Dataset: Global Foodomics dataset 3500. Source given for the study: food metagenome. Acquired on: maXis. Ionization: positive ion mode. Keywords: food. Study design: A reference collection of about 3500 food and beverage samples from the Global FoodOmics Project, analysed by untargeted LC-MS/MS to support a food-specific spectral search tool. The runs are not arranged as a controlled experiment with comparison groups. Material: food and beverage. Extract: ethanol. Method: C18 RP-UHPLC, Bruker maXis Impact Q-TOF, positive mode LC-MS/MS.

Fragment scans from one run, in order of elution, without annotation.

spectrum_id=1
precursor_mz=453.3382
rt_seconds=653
187.0390 : 100,
187.0761 : 17,
188.0438 : 20,
188.0826 : 5,
189.0963 : 9,
191.0767 : 6,
205.0488 : 11,
453.3422 : 19

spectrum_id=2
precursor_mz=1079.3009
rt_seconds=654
133.0881 : 15,
177.1137 : 7,
195.1261 : 5,
245.2297 : 6,
263.2408 : 10,
307.2673 : 100,
308.2682 : 19,
309.2769 : 5,
1076.2682 : 5,
1077.7823 : 5

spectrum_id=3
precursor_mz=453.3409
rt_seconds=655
187.0389 : 100,
187.0779 : 11,
188.0465 : 8,
205.0485 : 7,
453.3437 : 27

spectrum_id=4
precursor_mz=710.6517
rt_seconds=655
201.0893 : 6,
307.2673 : 20,
308.2686 : 6,
365.1185 : 14,
427.3439 : 7,
444.3691 : 11,
445.3809 : 6,
454.3755 : 41,
455.3803 : 13,
573.5002 : 8,
693.6497 : 49,
694.6496 : 21,
710.6545 : 100

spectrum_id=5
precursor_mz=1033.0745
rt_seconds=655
89.0617 : 4,
133.0875 : 16,
177.1140 : 10,
195.1255 : 5,
239.1513 : 6,
245.2304 : 8,
263.2414 : 12,
283.1787 : 7,
307.2669 : 100,
308.2704 : 25,
309.2795 : 8

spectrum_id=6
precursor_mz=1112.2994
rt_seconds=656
89.0625 : 5,
133.0873 : 11,
144.0774 : 5,
166.0932 : 6,
177.1152 : 7,
188.1057 : 6,
245.2294 : 6,
263.2409 : 13,
307.2663 : 100,
308.2692 : 24,
309.2806 : 8,
1053.6150 : 10,
1109.8196 : 6,
1112.2993 : 52

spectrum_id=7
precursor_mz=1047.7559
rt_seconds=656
89.0624 : 4,
133.0875 : 17,
177.1149 : 8,
195.1258 : 5,
239.1516 : 6,
245.2288 : 5,
263.2397 : 12,
283.1783 : 5,
307.2674 : 100,
308.2708 : 23,
309.2783 : 8,
1045.7532 : 15,
1047.7704 : 11

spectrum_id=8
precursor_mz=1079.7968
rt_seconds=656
133.0882 : 13,
177.1143 : 8,
239.1522 : 4,
245.2283 : 7,
263.2395 : 11,
283.1781 : 5,
307.2668 : 100,
308.2708 : 19,
309.2780 : 6,
1009.5897 : 4,
1076.2592 : 5,
1076.7538 : 5,
1077.7781 : 4,
1078.2799 : 5

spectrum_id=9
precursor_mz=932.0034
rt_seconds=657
133.0873 : 15,
177.1159 : 6,
195.1246 : 9,
239.1539 : 6,
245.2290 : 10,
263.2403 : 16,
283.1767 : 5,
307.2667 : 100,
308.2711 : 23,
309.2790 : 6,
577.5263 : 7,
821.6207 : 4,
931.9913 : 11

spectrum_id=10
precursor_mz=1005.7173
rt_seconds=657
89.0620 : 6,
133.0868 : 14,
177.1143 : 9,
239.1510 : 7,
245.2287 : 7,
263.2404 : 13,
283.1775 : 6,
307.2669 : 100,
308.2701 : 19,
309.2778 : 5,
1002.7428 : 10,
1003.2366 : 12,
1003.7399 : 12,
1005.7083 : 10

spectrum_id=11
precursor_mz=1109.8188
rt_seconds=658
133.0885 : 16,
177.1144 : 8,
188.1044 : 4,
221.1427 : 5,
245.2303 : 7,
263.2411 : 15,
307.2670 : 100,
308.2716 : 24,
309.2787 : 6,
680.4384 : 6,
1053.6150 : 10,
1054.6163 : 5,
1107.7729 : 4,
1109.8141 : 5

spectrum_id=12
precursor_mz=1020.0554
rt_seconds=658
89.0626 : 7,
133.0883 : 18,
177.1138 : 9,
195.1253 : 4,
239.1507 : 6,
245.2300 : 6,
263.2404 : 11,
283.1774 : 7,
307.2667 : 100,
308.2703 : 23,
309.2780 : 8,
327.2019 : 4,
1020.0478 : 16

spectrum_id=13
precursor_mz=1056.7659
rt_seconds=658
133.0874 : 15,
177.1148 : 6,
195.1242 : 5,
239.1500 : 6,
245.2289 : 6,
263.2391 : 11,
283.1796 : 4,
307.2664 : 100,
308.2711 : 20,
309.2776 : 6

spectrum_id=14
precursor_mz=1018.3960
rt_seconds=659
89.0620 : 6,
133.0876 : 14,
177.1140 : 5,
239.1525 : 7,
245.2284 : 6,
263.2405 : 10,
283.1786 : 8,
307.2666 : 100,
308.2712 : 23,
309.2841 : 6,
311.2960 : 4,
327.2059 : 4

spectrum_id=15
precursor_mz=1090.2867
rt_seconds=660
133.0882 : 12,
144.0790 : 6,
177.1151 : 6,
188.1060 : 6,
245.2306 : 7,
263.2392 : 13,
307.2669 : 100,
308.2707 : 22,
309.2791 : 6,
658.4296 : 8,
658.9279 : 6,
1009.5880 : 16,
1010.5880 : 7,
1090.2856 : 73

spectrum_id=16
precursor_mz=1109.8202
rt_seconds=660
133.0880 : 15,
144.0791 : 6,
166.0935 : 5,
177.1149 : 8,
245.2291 : 7,
263.2404 : 15,
307.2675 : 100,
308.2702 : 24,
309.2809 : 6,
680.4421 : 6,
1053.6141 : 9,
1054.6152 : 5,
1108.0973 : 5,
1109.8147 : 5

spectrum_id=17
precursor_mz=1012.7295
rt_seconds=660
89.0607 : 5,
133.0877 : 15,
177.1153 : 8,
195.1251 : 4,
239.1526 : 7,
245.2289 : 6,
263.2392 : 12,
283.1781 : 8,
307.2669 : 100,
308.2714 : 21,
309.2808 : 7,
327.2069 : 6

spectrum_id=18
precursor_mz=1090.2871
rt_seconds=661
133.0881 : 10,
166.0919 : 5,
245.2296 : 8,
263.2395 : 13,
307.2674 : 100,
308.2707 : 21,
309.2791 : 6,
658.4271 : 8,
658.9297 : 7,
1009.5878 : 16,
1010.6022 : 7,
1087.3096 : 5,
1088.3108 : 6,
1090.2870 : 78

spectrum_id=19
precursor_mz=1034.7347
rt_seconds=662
89.0617 : 5,
133.0874 : 13,
177.1147 : 8,
195.1266 : 7,
239.1508 : 7,
245.2289 : 7,
263.2393 : 10,
283.1783 : 6,
307.2674 : 100,
308.2710 : 22,
309.2778 : 8,
1034.7289 : 17

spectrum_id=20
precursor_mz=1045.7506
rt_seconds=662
89.0618 : 4,
133.0876 : 11,
177.1154 : 5,
195.1246 : 4,
239.1516 : 6,
245.2291 : 7,
263.2392 : 10,
283.1791 : 4,
307.2673 : 100,
308.2702 : 19,
309.2784 : 7,
921.5372 : 4,
1045.7559 : 16

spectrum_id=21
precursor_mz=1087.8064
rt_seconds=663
89.0619 : 5,
133.0886 : 11,
144.0788 : 5,
177.1158 : 7,
245.2308 : 9,
263.2414 : 12,
307.2675 : 100,
308.2701 : 20,
309.2797 : 4,
658.4313 : 6,
658.9283 : 5,
1009.5933 : 12,
1010.5888 : 6,
1087.8013 : 5

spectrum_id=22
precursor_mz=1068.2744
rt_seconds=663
133.0884 : 11,
166.0935 : 4,
177.1152 : 6,
245.2277 : 7,
263.2406 : 11,
307.2674 : 100,
308.2709 : 21,
309.2779 : 5,
636.4151 : 7,
965.5639 : 14,
966.5644 : 8,
1064.4130 : 4,
1064.7488 : 5,
1068.2764 : 72

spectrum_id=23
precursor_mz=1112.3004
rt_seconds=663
133.0877 : 13,
166.0927 : 6,
188.1063 : 7,
245.2296 : 8,
263.2418 : 14,
307.2676 : 100,
308.2715 : 24,
309.2784 : 8,
680.4404 : 7,
1053.6147 : 11,
1108.7780 : 7,
1109.8175 : 7,
1110.3304 : 6,
1112.3002 : 66

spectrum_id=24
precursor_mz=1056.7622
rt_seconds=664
89.0628 : 5,
133.0879 : 16,
177.1148 : 7,
195.1255 : 4,
245.2301 : 6,
263.2408 : 10,
307.2673 : 100,
308.2702 : 24,
309.2798 : 5,
1054.7505 : 4

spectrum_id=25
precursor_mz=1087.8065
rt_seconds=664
89.0620 : 5,
133.0885 : 12,
144.0794 : 5,
166.0927 : 4,
177.1145 : 6,
188.1055 : 5,
245.2290 : 8,
263.2403 : 13,
307.2671 : 100,
308.2698 : 21,
309.2794 : 6,
658.4274 : 8,
1009.5909 : 14,
1010.5964 : 7

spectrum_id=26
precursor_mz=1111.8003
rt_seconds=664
133.0879 : 16,
188.1061 : 6,
245.2292 : 9,
263.2411 : 12,
307.2671 : 100,
308.2710 : 23,
309.2783 : 9,
680.4431 : 7,
680.9415 : 6,
1053.6136 : 11,
1108.1071 : 7,
1108.4316 : 6,
1109.8220 : 7,
1111.7996 : 51

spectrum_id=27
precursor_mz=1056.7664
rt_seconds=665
89.0620 : 4,
133.0874 : 14,
177.1149 : 8,
195.1253 : 4,
239.1542 : 5,
245.2291 : 6,
263.2404 : 8,
307.2675 : 100,
308.2708 : 18,
309.2812 : 7,
1054.7458 : 4

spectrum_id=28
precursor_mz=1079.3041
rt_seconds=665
89.0620 : 5,
133.0881 : 16,
177.1150 : 7,
239.1532 : 5,
245.2289 : 7,
263.2409 : 11,
307.2671 : 100,
308.2708 : 23,
309.2795 : 4,
1075.7621 : 7,
1076.2593 : 9,
1076.7572 : 8,
1077.2562 : 5,
1077.7778 : 7

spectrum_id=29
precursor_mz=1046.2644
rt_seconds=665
89.0613 : 4,
133.0886 : 10,
177.1138 : 7,
195.1247 : 5,
239.1529 : 6,
245.2297 : 7,
263.2414 : 12,
307.2671 : 100,
308.2710 : 25,
309.2809 : 7,
921.5335 : 6,
1046.2604 : 29

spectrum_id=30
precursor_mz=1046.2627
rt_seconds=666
89.0622 : 4,
133.0885 : 13,
177.1152 : 7,
195.1266 : 4,
239.1528 : 7,
245.2305 : 6,
263.2415 : 10,
283.1791 : 4,
307.2675 : 100,
308.2712 : 21,
309.2767 : 5,
921.5386 : 6,
1043.7362 : 4,
1046.2598 : 30

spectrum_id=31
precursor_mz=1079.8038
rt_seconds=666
89.0621 : 5,
133.0880 : 15,
177.1154 : 9,
195.1267 : 6,
221.1425 : 5,
245.2275 : 8,
263.2414 : 11,
307.2672 : 100,
308.2708 : 23,
309.2782 : 5,
1076.2643 : 7,
1076.7682 : 7,
1077.7753 : 5,
1078.2867 : 8

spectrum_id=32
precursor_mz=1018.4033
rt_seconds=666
89.0625 : 6,
133.0882 : 15,
177.1158 : 8,
195.1264 : 5,
239.1527 : 5,
245.2306 : 8,
263.2395 : 14,
283.1786 : 7,
307.2672 : 100,
308.2711 : 22,
309.2827 : 7,
1014.7200 : 4,
1015.7389 : 4

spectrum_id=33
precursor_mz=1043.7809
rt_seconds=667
133.0879 : 13,
177.1147 : 7,
195.1266 : 6,
239.1531 : 6,
245.2306 : 8,
263.2404 : 12,
307.2673 : 100,
308.2695 : 22,
309.2850 : 7,
921.5411 : 5

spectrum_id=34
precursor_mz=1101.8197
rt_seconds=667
133.0879 : 19,
177.1158 : 9,
239.1530 : 6,
245.2294 : 7,
263.2401 : 10,
307.2672 : 100,
308.2711 : 24,
309.2788 : 9,
1097.7683 : 6,
1098.2678 : 18,
1098.7706 : 17,
1099.2810 : 9,
1099.7939 : 10,
1100.2990 : 10

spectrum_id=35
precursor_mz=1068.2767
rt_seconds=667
133.0883 : 12,
177.1146 : 5,
188.1064 : 5,
245.2310 : 9,
263.2398 : 14,
307.2678 : 100,
308.2712 : 21,
309.2789 : 6,
636.4157 : 7,
636.9156 : 6,
965.5632 : 16,
966.5702 : 9,
1064.7511 : 5,
1068.2734 : 81

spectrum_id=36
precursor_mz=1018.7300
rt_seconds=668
133.0876 : 16,
177.1155 : 9,
195.1274 : 4,
239.1511 : 7,
245.2291 : 6,
263.2414 : 13,
283.1787 : 7,
307.2676 : 100,
308.2702 : 24,
309.2802 : 6,
327.2071 : 5

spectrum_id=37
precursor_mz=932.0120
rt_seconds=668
89.0609 : 7,
133.0879 : 18,
177.1158 : 6,
195.1276 : 6,
239.1526 : 6,
245.2324 : 7,
263.2399 : 16,
264.2441 : 5,
283.1796 : 5,
307.2668 : 100,
308.2715 : 21,
309.2834 : 6,
577.5266 : 12,
821.6275 : 5

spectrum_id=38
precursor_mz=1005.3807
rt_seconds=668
89.0629 : 5,
133.0888 : 18,
177.1147 : 7,
239.1515 : 5,
245.2278 : 6,
263.2400 : 11,
283.1767 : 7,
307.2670 : 100,
308.2714 : 29,
309.2775 : 6,
1002.7375 : 13,
1003.2395 : 16,
1003.7419 : 17,
1005.3704 : 17

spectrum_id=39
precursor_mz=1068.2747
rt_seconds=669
133.0883 : 13,
144.0799 : 6,
177.1147 : 7,
245.2297 : 10,
263.2407 : 15,
307.2675 : 100,
308.2713 : 23,
636.4175 : 8,
636.9170 : 6,
965.5654 : 16,
966.5670 : 6,
1064.4132 : 5,
1064.7482 : 6,
1068.2750 : 99

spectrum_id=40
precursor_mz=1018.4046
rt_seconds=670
89.0622 : 5,
133.0884 : 18,
177.1151 : 9,
195.1261 : 4,
239.1507 : 6,
245.2294 : 9,
263.2396 : 13,
283.1777 : 8,
307.2676 : 100,
308.2729 : 24,
309.2794 : 9,
327.2054 : 5,
1014.7244 : 5

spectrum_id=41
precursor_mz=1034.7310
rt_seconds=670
89.0617 : 6,
133.0880 : 15,
177.1144 : 8,
195.1265 : 5,
239.1539 : 6,
245.2289 : 7,
263.2401 : 10,
283.1785 : 6,
307.2672 : 100,
308.2714 : 18,
309.2789 : 5,
327.2053 : 4,
1034.7294 : 19

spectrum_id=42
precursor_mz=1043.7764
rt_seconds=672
89.0628 : 4,
133.0895 : 11,
177.1151 : 8,
239.1530 : 5,
245.2296 : 7,
263.2411 : 12,
307.2677 : 100,
308.2709 : 24,
309.2805 : 6,
921.5364 : 10,
922.5378 : 4

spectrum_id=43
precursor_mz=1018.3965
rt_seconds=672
133.0883 : 17,
177.1140 : 8,
239.1512 : 6,
245.2302 : 9,
263.2415 : 16,
283.1790 : 8,
289.2551 : 4,
307.2675 : 100,
308.2711 : 22,
309.2810 : 7,
351.2979 : 5,
909.6838 : 4,
1014.7269 : 5,
1015.7381 : 5

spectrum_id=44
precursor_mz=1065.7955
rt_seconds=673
133.0887 : 14,
177.1148 : 8,
188.1068 : 5,
245.2289 : 7,
263.2418 : 17,
307.2678 : 100,
308.2718 : 21,
309.2808 : 6,
636.4161 : 8,
965.5645 : 16,
966.5682 : 7,
1063.7449 : 6,
1064.0848 : 8,
1065.7922 : 5

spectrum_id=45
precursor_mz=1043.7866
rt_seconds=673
89.0619 : 5,
133.0889 : 17,
166.0927 : 4,
177.1145 : 8,
195.1270 : 4,
239.1529 : 7,
245.2296 : 9,
263.2397 : 15,
307.2674 : 100,
308.2730 : 24,
309.2769 : 5,
351.2934 : 5,
921.5372 : 10

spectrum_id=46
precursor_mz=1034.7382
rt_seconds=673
89.0620 : 4,
109.1039 : 4,
133.0892 : 14,
177.1156 : 7,
239.1554 : 6,
245.2300 : 7,
263.2413 : 13,
283.1792 : 7,
307.2676 : 100,
308.2713 : 26,
309.2817 : 5,
1034.7292 : 22

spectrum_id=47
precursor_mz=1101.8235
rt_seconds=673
133.0873 : 14,
177.1153 : 9,
239.1546 : 5,
263.2397 : 11,
283.1831 : 5,
307.2678 : 100,
308.2706 : 22,
309.2804 : 9,
1097.7688 : 8,
1098.2733 : 21,
1098.7711 : 14,
1099.2732 : 9,
1099.7903 : 9,
1100.2972 : 8

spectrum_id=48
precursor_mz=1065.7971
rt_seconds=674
89.0620 : 6,
133.0883 : 13,
144.0800 : 5,
177.1143 : 7,
245.2296 : 6,
263.2410 : 12,
307.2684 : 100,
308.2707 : 24,
309.2785 : 5,
636.4140 : 7,
636.9160 : 5,
965.5665 : 15,
966.5678 : 7,
1064.0758 : 7

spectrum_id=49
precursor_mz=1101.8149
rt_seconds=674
89.0628 : 6,
133.0876 : 14,
177.1149 : 5,
245.2302 : 5,
263.2379 : 10,
307.2676 : 100,
308.2710 : 24,
309.2806 : 6,
1097.7767 : 6,
1098.2739 : 23,
1098.7815 : 15,
1099.2772 : 13,
1099.7914 : 10,
1100.2993 : 9

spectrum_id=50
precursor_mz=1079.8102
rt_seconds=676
89.0622 : 6,
133.0886 : 14,
177.1168 : 7,
245.2309 : 8,
263.2412 : 10,
307.2680 : 100,
308.2715 : 22,
309.2825 : 6,
1075.7642 : 5,
1076.2626 : 13,
1076.7703 : 9,
1077.2600 : 5,
1077.7839 : 11,
1078.2882 : 11

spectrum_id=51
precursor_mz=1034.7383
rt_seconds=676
89.0622 : 5,
133.0886 : 14,
177.1144 : 8,
195.1250 : 5,
239.1537 : 8,
245.2311 : 10,
263.2411 : 13,
283.1823 : 8,
307.2671 : 100,
308.2711 : 25,
309.2763 : 6,
351.2922 : 4,
1034.7319 : 23

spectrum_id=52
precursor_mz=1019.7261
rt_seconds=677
89.0631 : 7,
95.0872 : 4,
133.0887 : 19,
177.1154 : 10,
239.1532 : 8,
245.2310 : 9,
263.2385 : 15,
283.1785 : 6,
307.2675 : 100,
308.2725 : 19,
309.2818 : 8,
351.2944 : 5,
865.6542 : 4,
1019.7234 : 13

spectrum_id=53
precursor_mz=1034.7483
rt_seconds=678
89.0620 : 7,
133.0878 : 14,
177.1140 : 8,
239.1525 : 5,
245.2283 : 5,
263.2411 : 11,
283.1799 : 6,
307.2682 : 100,
308.2705 : 18,
309.2795 : 8

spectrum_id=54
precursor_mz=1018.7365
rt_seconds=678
89.0620 : 6,
133.0871 : 15,
177.1139 : 11,
195.1261 : 5,
239.1497 : 5,
245.2296 : 9,
263.2410 : 19,
283.1802 : 7,
307.2684 : 100,
308.2721 : 23,
309.2821 : 13,
351.2958 : 4,
1014.7366 : 5,
1016.7581 : 5

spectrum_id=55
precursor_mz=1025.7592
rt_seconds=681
89.0625 : 5,
133.0876 : 11,
177.1170 : 5,
239.1516 : 7,
245.2309 : 8,
263.2417 : 12,
307.2675 : 100,
308.2722 : 19,
309.2820 : 13,
1023.7486 : 26,
1024.2501 : 32,
1025.7609 : 16

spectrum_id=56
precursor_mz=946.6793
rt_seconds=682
133.0862 : 8,
165.0942 : 43,
177.1121 : 9,
195.1251 : 10,
245.2312 : 7,
263.2400 : 17,
307.2687 : 100,
308.2727 : 26,
309.2814 : 6,
516.4502 : 74,
517.4532 : 27,
821.6196 : 6,
944.8195 : 15,
946.6782 : 28

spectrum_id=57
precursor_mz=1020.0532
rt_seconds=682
89.0629 : 4,
133.0873 : 15,
177.1155 : 7,
239.1504 : 4,
245.2310 : 10,
263.2411 : 10,
283.1789 : 8,
307.2680 : 100,
308.2709 : 24,
309.2829 : 9,
327.2067 : 4,
1020.0538 : 29

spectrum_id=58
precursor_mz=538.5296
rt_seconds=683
252.2739 : 12,
254.2885 : 5,
264.2739 : 100,
265.2761 : 19,
282.2837 : 23,
283.2861 : 7,
520.5172 : 5

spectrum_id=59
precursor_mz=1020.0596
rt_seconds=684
89.0629 : 7,
133.0886 : 15,
177.1143 : 5,
245.2272 : 5,
263.2410 : 11,
283.1817 : 6,
307.2679 : 100,
308.2715 : 25,
309.2831 : 10,
865.6502 : 5,
877.5222 : 4,
1016.7598 : 5,
1020.0509 : 24

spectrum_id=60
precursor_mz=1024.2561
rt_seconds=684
133.0879 : 14,
177.1153 : 10,
239.1535 : 7,
245.2310 : 7,
263.2426 : 12,
283.1786 : 7,
307.2680 : 100,
308.2714 : 24,
309.2816 : 11,
1020.0533 : 14,
1020.3862 : 18,
1020.7223 : 24,
1021.0557 : 12,
1024.2488 : 29
